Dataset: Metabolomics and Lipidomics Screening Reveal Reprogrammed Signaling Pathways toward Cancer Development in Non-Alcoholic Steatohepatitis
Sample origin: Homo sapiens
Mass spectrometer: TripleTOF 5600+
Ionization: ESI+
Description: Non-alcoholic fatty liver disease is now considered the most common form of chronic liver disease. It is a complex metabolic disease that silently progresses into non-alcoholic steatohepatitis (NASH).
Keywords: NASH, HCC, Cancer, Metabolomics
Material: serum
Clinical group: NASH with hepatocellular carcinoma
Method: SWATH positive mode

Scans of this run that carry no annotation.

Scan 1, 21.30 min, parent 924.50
489.369	407
529.303	475
625.528	428
627.534	999
628.534	361
844.510	389
901.519	676
902.546	541
903.491	445
903.582	757
904.604	364
905.515	729
907.263	339
907.548	500
908.597	583
909.513	420
910.547	663
911.579	896
912.425	582
912.501	326
912.646	351
913.621	473
915.577	503
916.581	569
917.578	327
918.583	339
919.462	381
922.004	409

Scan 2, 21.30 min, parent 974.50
477.313	275
491.349	500
493.330	383
503.318	461
505.334	440
508.370	372
509.381	999
513.353	542
515.367	646
519.227	339
525.299	327
529.329	619
531.349	559
547.326	286
553.338	289
559.391	345
567.298	315
569.318	356
575.355	285
950.620	347
952.582	593
953.666	420
955.646	441
960.512	339
962.956	286
963.499	288
964.680	319
965.549	299

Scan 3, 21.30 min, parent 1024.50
505.323	410
529.332	604
531.346	657
541.281	398
545.294	650
551.309	401
559.409	458
567.278	530
569.306	407
597.344	473
739.503	620
1000.526	501
1001.706	397
1002.521	504
1003.519	541
1005.580	451
1006.698	882
1007.697	453
1009.590	872
1010.578	454
1013.618	999
1015.489	472
1015.617	527
1018.535	436
1019.616	637
1020.411	438
1021.657	528
1024.513	436

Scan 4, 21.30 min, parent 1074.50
559.375	524
565.324	466
569.292	467
570.307	453
575.379	453
576.365	485
597.342	668
611.313	532
613.335	711
635.321	557
739.513	460
1052.732	504
1053.536	675
1056.627	785
1057.657	953
1059.645	469
1060.650	679
1061.627	465
1062.626	741
1064.712	892
1065.661	999
1067.640	468
1067.727	468
1068.622	576
1069.575	659
1069.689	470
1070.696	490
1071.620	555

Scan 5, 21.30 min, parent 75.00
53.003	186
53.039	39
54.005	71
58.031	31
59.050	999
60.052	105
61.029	152
65.038	37
69.045	145
70.065	36

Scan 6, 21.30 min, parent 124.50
53.039	135
55.054	109
58.064	610
59.048	900
59.068	318
61.028	114
65.038	492
67.052	111
70.064	119
72.078	231
73.064	303
77.037	171
79.051	191
91.053	233
93.030	108
93.058	174
106.065	121
107.071	201
108.080	142
110.065	152
114.086	172
117.066	295
118.085	999
119.084	166
120.079	149
121.028	301
121.101	150
122.093	259

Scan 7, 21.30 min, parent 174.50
55.054	90
57.070	101
73.064	104
79.054	86
81.070	88
91.055	118
93.068	80
102.089	183
105.071	111
107.049	80
115.055	83
117.061	92
121.029	80
130.065	141
131.080	83
135.045	112
135.104	114
149.022	422
151.115	89
156.084	80
158.094	150
158.154	999
159.158	132
162.112	120
163.037	109
163.124	101
170.097	78
172.096	78

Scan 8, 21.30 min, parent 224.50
55.054	124
67.055	173
77.038	125
79.054	151
81.071	175
91.054	214
93.068	143
95.085	172
105.068	168
119.086	187
129.071	130
131.086	179
135.080	123
135.118	149
145.099	247
149.024	999
159.071	137
175.150	128
177.058	121
177.131	194
203.144	150
205.161	613
207.168	164
215.116	158
217.108	168
217.187	130
219.177	207
220.186	372

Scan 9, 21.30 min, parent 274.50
121.028	38
149.023	999
150.026	116
205.087	65
256.268	33
256.300	43
270.280	37

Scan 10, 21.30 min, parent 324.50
81.069	391
107.078	451
109.099	567
111.116	484
121.098	560
123.117	490
131.083	449
133.094	598
135.114	485
147.079	588
149.129	387
151.096	873
153.090	401
163.145	437
227.177	503
253.212	424
263.231	718
279.230	432
281.242	601
283.259	532
285.243	477
291.230	613
304.299	801
309.238	499
311.239	737
317.243	474
319.274	999
320.268	386

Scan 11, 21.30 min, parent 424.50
133.091	418
166.085	251
239.150	999
279.233	211
359.297	353
361.308	213
373.300	194
375.323	212
377.304	233
377.342	253
383.295	240
385.311	658
387.319	515
401.314	485
403.325	815
404.323	208
405.160	510
405.332	648
407.323	251
411.329	218
413.317	343
415.286	308
415.347	394
417.301	250
419.316	556
420.319	240
421.337	995
422.340	366

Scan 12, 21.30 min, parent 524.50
327.202	283
457.363	376
473.360	363
475.376	554
483.379	285
491.372	355
493.385	355
499.377	276
501.389	999
502.394	390
503.320	922
503.396	319
504.323	358
505.327	771
506.331	267
507.348	549
508.360	296
509.375	873
510.378	339
513.351	839
514.357	308
515.366	961
516.374	350
517.383	635
518.387	257
519.399	814
520.405	371
521.418	334

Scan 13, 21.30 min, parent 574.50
279.229	157
371.228	120
517.390	231
519.403	301
520.407	129
535.394	144
537.415	167
550.626	197
551.365	316
551.628	117
552.394	127
553.329	145
553.398	138
555.350	403
556.350	156
557.369	878
558.372	328
559.388	999
560.397	351
561.403	301
563.332	265
563.420	120
565.349	165
567.279	165
569.309	260
570.457	237
571.336	257
571.443	131

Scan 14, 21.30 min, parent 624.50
184.073	812
355.068	476
573.446	474
591.458	314
601.379	504
603.409	771
604.420	354
605.427	799
606.436	528
607.370	369
607.456	368
609.464	500
610.188	617
611.184	370
611.336	486
612.184	336
612.337	315
613.326	589
613.435	425
614.335	315
614.481	559
615.343	399
615.453	679
617.364	395
617.447	360
619.481	999
620.475	632
621.412	661

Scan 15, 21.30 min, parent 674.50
184.073	999
535.229	57
647.360	287
648.362	172
650.446	135
651.269	69
651.436	118
652.440	71
653.437	210
654.438	164
655.388	100
655.457	60
656.452	56
657.431	279
658.501	213
659.399	136
659.512	80
661.411	165
661.520	107
662.421	82
663.324	63
663.427	214
664.405	274
665.424	183
667.396	120
667.482	52
669.410	98
670.454	119

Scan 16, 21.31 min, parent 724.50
184.072	828
185.075	95
389.182	32
405.159	59
540.467	41
664.466	51
680.437	128
681.441	68
701.556	999
702.560	604
703.557	212
704.560	57
705.427	31
706.441	36
711.480	33
713.490	57
719.562	46

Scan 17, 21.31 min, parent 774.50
184.072	924
185.075	180
737.451	65
738.452	40
752.503	51
754.535	82
755.390	36
755.549	51
756.421	37
756.553	350
757.557	268
758.214	47
758.569	999
759.573	524
760.242	48
760.576	256
761.575	92
764.546	64
765.551	42
766.553	72
767.490	87
767.555	38
768.510	109
769.513	87
769.571	38
770.503	184
771.517	99
772.570	221

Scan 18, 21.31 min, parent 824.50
162.955	45
184.073	253
759.437	80
761.453	198
762.452	109
785.458	48
800.552	41
801.558	36
802.530	136
803.534	101
804.550	265
805.551	145
806.567	710
807.571	338
808.581	293
809.582	153
810.561	101
811.527	39
812.536	62
814.561	114
815.538	112
816.574	97
817.570	51
818.510	403
819.509	242
820.521	999
821.526	583
822.529	257

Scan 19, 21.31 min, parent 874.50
599.508	591
600.510	239
603.535	464
604.526	217
739.516	244
797.507	197
851.535	471
852.534	587
853.510	436
854.510	211
854.566	323
855.546	637
856.555	467
857.525	406
857.650	210
858.525	200
859.554	485
861.655	211
862.511	337
864.498	354
866.502	281
866.597	275
867.528	207
869.573	265
870.530	999
871.552	558
872.473	213
872.556	414

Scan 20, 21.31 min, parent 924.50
625.515	391
626.531	343
627.528	999
628.529	483
901.516	833
902.505	639
903.502	302
904.468	337
904.558	349
904.907	301
905.595	399
906.594	375
906.935	313
907.521	751
909.545	497
910.564	847
911.553	593
912.542	460
913.466	339
913.563	389
915.424	498
915.542	473
916.499	328
919.499	560
920.377	340
920.476	341
920.549	304
922.022	559

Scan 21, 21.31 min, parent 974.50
491.367	494
503.314	548
509.382	421
513.346	589
525.347	526
529.343	408
531.341	857
543.298	400
547.331	462
553.321	441
820.521	476
951.610	560
952.644	530
953.497	432
955.607	866
956.562	465
957.596	516
958.658	386
961.608	418
962.469	403
963.445	482
965.517	486
965.618	501
967.452	386
968.669	421
969.594	999
970.690	518
972.432	420

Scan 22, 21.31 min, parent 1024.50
515.365	510
519.305	447
525.358	559
530.318	461
531.344	661
532.344	440
535.381	395
547.346	548
553.321	395
563.322	556
567.289	456
569.295	999
595.328	454
1002.666	393
1004.012	421
1005.654	409
1006.679	425
1009.602	379
1010.697	500
1011.632	806
1013.678	486
1015.624	821
1016.556	516
1017.598	670
1017.744	393
1018.690	426
1019.649	686
1021.665	427

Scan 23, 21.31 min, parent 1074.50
559.395	446
567.285	515
569.300	552
575.368	598
585.295	320
611.311	467
613.326	514
657.399	338
1051.610	551
1052.441	395
1053.658	505
1054.676	842
1055.665	704
1056.666	581
1057.687	534
1057.924	322
1058.632	443
1059.615	552
1059.690	458
1060.692	444
1061.602	568
1062.659	490
1063.617	506
1064.646	430
1065.657	999
1066.699	523
1067.613	337
1067.711	416

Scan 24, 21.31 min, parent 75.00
51.023	32
53.003	137
53.038	40
58.033	40
59.050	999
60.051	73
61.030	143
63.020	31
65.037	46
67.054	41
69.045	155
70.066	39

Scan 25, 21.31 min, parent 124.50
55.052	127
58.065	283
59.049	999
59.071	182
65.037	466
70.066	134
71.046	103
72.080	254
73.065	300
77.037	117
80.051	143
89.059	125
91.055	90
92.047	95
93.056	219
94.064	134
106.062	125
108.078	103
109.009	139
114.092	218
115.056	147
117.068	97
118.086	707
119.089	199
120.084	122
121.029	225
121.086	91
122.096	311

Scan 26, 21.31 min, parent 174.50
57.071	97
69.069	81
73.064	161
77.039	94
91.055	98
93.064	99
102.092	171
105.069	151
107.083	89
117.065	77
121.027	81
130.069	76
133.096	96
135.047	138
135.110	113
136.116	80
137.107	80
143.078	105
144.079	88
149.024	409
153.135	76
158.155	999
159.097	85
159.157	153
161.095	72
162.110	158
163.038	119
165.092	73

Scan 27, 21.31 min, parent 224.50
67.054	133
79.053	131
81.070	132
93.069	146
105.069	199
117.068	160
118.063	135
119.085	213
129.068	135
131.083	213
133.101	235
135.113	216
145.100	203
149.023	967
158.025	164
159.066	194
161.132	165
163.147	227
175.114	133
177.056	157
177.127	165
205.158	999
206.162	144
207.033	213
207.171	260
211.163	175
219.172	219
220.183	281

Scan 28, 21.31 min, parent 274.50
57.069	34
95.084	33
121.027	45
149.022	999
150.025	104
201.044	33
205.085	72
256.262	71
256.296	39
270.279	40

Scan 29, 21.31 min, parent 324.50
57.068	315
67.054	361
81.069	372
91.054	478
95.084	467
107.078	455
111.116	330
119.084	353
121.101	547
133.095	678
145.100	389
147.080	512
151.096	949
163.146	347
277.215	435
287.212	320
291.228	349
293.224	396
295.241	369
301.132	311
304.298	999
305.245	448
309.239	677
311.243	326
312.317	308
312.366	308
319.207	320
319.276	468

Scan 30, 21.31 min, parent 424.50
133.088	372
166.087	301
239.148	948
359.294	378
361.307	232
367.297	229
375.323	315
377.315	577
383.294	364
385.309	846
386.309	245
387.322	509
389.323	228
391.320	263
401.307	556
403.327	999
404.322	258
405.160	525
405.334	884
406.337	307
411.329	313
413.325	360
415.288	384
415.351	438
417.323	492
419.315	611
421.336	989
422.336	355

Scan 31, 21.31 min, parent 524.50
279.231	255
327.202	270
457.365	515
473.360	417
475.380	676
491.372	370
493.386	419
499.375	318
501.392	999
502.395	454
503.321	931
503.401	292
504.321	345
505.328	694
506.332	313
507.347	571
508.368	260
509.379	791
510.387	316
513.355	770
514.355	269
515.369	991
516.372	358
517.384	615
518.391	261
519.401	768
520.406	357
521.416	315

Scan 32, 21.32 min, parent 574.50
279.229	195
501.386	158
517.386	265
519.401	355
520.399	147
535.394	143
537.412	203
550.360	134
550.623	205
551.362	285
552.383	135
553.326	176
553.394	168
555.348	332
556.341	154
557.366	828
558.374	287
559.389	999
560.390	405
561.402	260
562.404	197
563.329	230
565.344	145
567.285	138
569.307	190
570.454	239
571.335	214
571.446	154

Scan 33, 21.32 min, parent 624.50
184.073	716
279.229	253
355.067	426
573.446	425
589.445	277
591.455	355
601.384	537
603.405	664
604.416	328
605.433	694
606.429	418
607.428	571
608.421	369
609.465	487
610.182	566
611.182	355
611.357	476
612.177	258
613.326	533
613.433	407
614.468	618
615.331	308
615.426	541
617.412	777
619.473	999
620.475	580
621.411	557
622.421	296

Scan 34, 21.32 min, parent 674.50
184.074	999
598.362	64
647.356	266
648.363	128
650.449	125
651.284	56
651.445	200
652.449	60
653.440	195
654.445	157
657.367	64
657.436	307
658.438	129
658.506	210
659.409	202
659.519	88
660.406	114
661.414	180
661.522	76
662.432	97
663.429	314
664.397	298
665.423	225
666.470	68
668.420	75
669.419	88
670.466	100
671.461	57

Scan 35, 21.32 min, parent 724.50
184.073	822
185.076	103
405.160	47
664.465	63
665.467	31
680.444	171
681.445	88
682.446	30
701.400	32
701.558	999
702.561	595
703.562	238
704.557	71
705.420	38
707.473	42
713.495	37
714.500	31
717.541	35
719.562	43

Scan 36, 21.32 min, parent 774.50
184.072	884
185.076	120
309.276	34
711.436	41
737.448	89
739.483	35
751.497	32
752.507	39
753.522	71
754.523	71
755.386	43
755.526	36
756.555	326
757.551	187
757.617	70
758.221	54
758.568	999
759.572	525
760.578	301
761.585	104
764.524	34
766.551	70
767.493	59
768.513	109
769.551	54
770.514	190
771.521	86
772.576	218

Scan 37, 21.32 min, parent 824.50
184.072	203
745.480	32
759.434	65
761.445	187
762.448	81
785.444	53
800.570	34
802.537	130
803.532	73
804.549	260
805.547	156
806.566	498
807.567	273
808.581	220
809.577	89
810.587	56
811.525	64
812.535	55
813.536	37
814.557	114
815.543	91
816.556	54
817.576	32
818.507	434
819.510	223
820.518	999
821.526	532
822.532	239

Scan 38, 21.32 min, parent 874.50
575.507	228
577.516	335
599.505	999
600.508	414
603.536	860
604.534	465
627.533	323
850.581	290
851.546	277
852.543	450
853.538	407
854.542	649
855.543	452
855.611	259
856.550	346
857.429	277
858.572	310
859.568	390
860.539	279
862.508	434
862.625	322
865.567	478
866.512	343
868.607	249
869.475	312
870.547	665
871.545	412
872.530	474

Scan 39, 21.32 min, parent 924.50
521.252	342
625.528	345
627.531	644
900.924	379
901.525	668
902.535	610
903.499	414
903.642	379
904.520	392
905.537	414
906.489	460
906.621	346
907.546	819
908.575	392
909.540	683
910.589	428
911.457	358
911.559	416
912.464	347
914.490	348
914.627	649
915.428	336
915.558	499
919.493	534
920.458	999
921.509	442
921.665	406
922.614	499

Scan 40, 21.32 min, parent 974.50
491.355	444
509.380	424
513.357	409
515.375	545
531.352	701
532.354	644
541.275	527
551.311	610
567.285	523
950.633	577
951.568	498
954.440	479
954.571	560
955.620	702
956.569	920
961.475	679
962.555	641
963.453	704
964.600	602
965.427	623
965.721	502
966.416	999
967.516	605
969.667	425
970.661	605
971.624	487
972.563	403
972.618	526

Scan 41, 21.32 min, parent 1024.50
513.348	636
515.362	578
525.347	600
529.330	739
531.344	696
547.343	581
551.298	691
559.391	681
565.257	828
567.275	892
569.293	799
575.360	579
820.536	610
1001.546	931
1001.642	676
1003.545	658
1004.641	999
1005.577	784
1005.682	613
1007.556	638
1008.619	636
1009.512	596
1011.597	723
1016.668	899
1017.628	746
1019.617	960
1021.697	578
1022.690	790

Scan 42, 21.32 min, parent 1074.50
547.329	701
553.336	704
575.365	515
595.343	483
597.349	690
599.377	440
603.282	442
739.515	491
1051.646	531
1051.751	495
1052.607	549
1052.710	459
1053.640	771
1054.610	439
1055.576	552
1057.719	643
1059.649	460
1061.735	497
1062.662	681
1063.592	756
1064.602	571
1064.840	424
1065.560	716
1066.620	444
1067.615	665
1068.758	425
1071.692	999
1072.685	445

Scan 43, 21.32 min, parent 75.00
53.001	172
53.038	58
55.051	44
58.064	32
59.048	999
60.048	46
61.028	128
65.038	39
67.053	30
69.044	109
70.064	78
72.043	39

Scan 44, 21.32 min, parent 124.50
53.004	64
55.054	96
58.066	325
59.049	999
59.072	133
65.039	491
67.054	110
69.067	114
72.081	96
73.066	199
77.040	117
78.036	81
79.055	138
89.061	118
91.055	251
92.051	68
93.058	149
106.065	78
107.071	108
108.083	139
114.089	179
115.054	107
118.088	714
119.088	100
120.083	64
121.031	262
121.086	174
122.097	240

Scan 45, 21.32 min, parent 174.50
57.070	91
73.064	248
81.070	107
91.055	133
102.093	156
105.071	109
115.058	117
120.078	113
121.029	103
122.086	92
123.113	107
133.066	193
135.044	154
135.106	169
143.080	97
149.023	468
153.074	99
157.088	94
158.100	106
158.154	999
159.157	135
161.100	114
162.110	180
163.041	87
163.131	144
170.101	130
171.085	109
172.111	122

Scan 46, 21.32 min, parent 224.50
55.053	164
69.070	131
79.054	156
81.068	169
91.051	207
93.069	273
95.086	194
105.068	163
107.086	174
119.083	173
121.101	161
133.101	254
135.114	145
143.076	137
145.099	203
149.022	999
159.065	233
161.098	120
161.132	124
163.148	215
177.126	137
205.157	967
206.163	290
207.165	219
209.154	133
217.106	184
219.174	229
220.181	411

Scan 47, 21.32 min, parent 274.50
57.069	35
121.027	38
149.022	999
150.025	99
205.085	68
256.263	79
256.297	45
270.279	50

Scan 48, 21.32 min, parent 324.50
91.056	483
95.087	554
109.101	519
133.102	569
135.114	377
137.133	410
145.102	439
147.078	556
147.116	459
151.095	999
173.133	497
215.175	534
245.223	381
249.189	383
263.240	536
277.216	404
289.261	390
291.236	448
295.239	719
297.242	547
302.221	398
304.301	930
305.300	425
309.233	403
311.238	714
312.360	370
318.244	382
319.270	602

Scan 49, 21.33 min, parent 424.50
120.079	227
133.091	453
166.085	296
239.148	904
359.292	396
361.308	354
367.296	279
375.317	329
377.333	440
383.290	350
385.307	949
386.310	351
387.322	484
391.312	211
401.309	522
403.321	999
404.319	324
405.156	483
405.333	540
406.339	206
407.328	231
409.307	215
413.326	245
415.290	541
417.336	498
419.315	511
421.336	996
422.340	325

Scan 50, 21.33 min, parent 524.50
279.230	274
439.358	253
457.366	443
473.362	481
475.380	665
476.384	264
483.383	298
491.373	360
493.387	454
499.377	266
501.392	999
502.395	423
503.323	859
503.400	360
505.331	631
507.357	536
509.380	753
510.389	315
511.366	280
513.357	777
514.359	289
515.371	846
516.372	304
517.385	638
518.392	260
519.401	776
520.403	344
521.417	278

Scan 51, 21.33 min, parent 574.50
279.230	219
501.389	222
517.386	301
519.399	541
520.404	209
521.412	138
535.396	171
537.411	269
538.415	118
550.627	221
551.369	284
551.625	119
552.385	181
553.391	193
555.342	316
556.343	130
557.366	841
558.373	316
559.391	999
560.395	375
561.405	274
562.410	182
563.329	215
563.414	114
567.284	139
569.306	155
570.451	219
571.331	217
